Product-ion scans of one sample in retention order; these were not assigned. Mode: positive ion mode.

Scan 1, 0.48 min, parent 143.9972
# >40%
84.9599
# 10-40%
100.1122, 102.9704, 114.1154, 120.0239, 122.0195
# <10%
72.0811, 79.0181, 97.0077, 98.0602, 98.0966, 120.9811, 121.9664

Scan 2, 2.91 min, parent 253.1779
# >40%
253.1777
# 10-40%
87.0442
# <10%
57.0705, 80.0594, 80.9480, 95.0855, 99.0441, 101.0599, 107.0858, 137.0966, 175.1127, 179.1071, 231.8342, 248.0838

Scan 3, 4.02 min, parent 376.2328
# >40%
57.0341, 85.0287, 90.9768, 97.0649, 99.0444, 111.0807, 113.0601, 123.0809, 196.8771
# 10-40%
95.0858, 101.0599, 107.0858, 120.9343, 269.9201

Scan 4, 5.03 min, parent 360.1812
# >40%
69.0703, 71.0495, 94.1253, 99.0443, 109.9288, 113.0600, 123.0806, 137.9373, 139.1117, 149.0600, 151.0965, 173.8898, 211.0703
# 10-40%
51.9007

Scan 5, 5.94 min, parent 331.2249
# >40%
331.2251
# 10-40%
81.0701, 91.8894, 95.0856, 123.0806, 149.0601
# <10%
67.0547, 69.0702, 80.9480, 128.9537, 240.8152, 243.9312, 266.8740, 279.0269

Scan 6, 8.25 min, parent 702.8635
# >40%
90.9767, 158.9642, 226.9517
# 10-40%
362.9266
# <10%
59.0497, 133.0863, 227.9554, 294.9396

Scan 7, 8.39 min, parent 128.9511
# >40%
87.0041, 113.9639
# <10%
77.9990, 86.0065, 96.0094, 111.9686, 112.9670

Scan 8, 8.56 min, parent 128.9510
# >40%
87.0042, 113.9640
# 10-40%
96.0094
# <10%
77.9990, 86.0066, 88.9527, 97.0077, 111.9686

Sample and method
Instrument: Q Exactive
Run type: blank
Data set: IBD Stool Samples Metabolomics
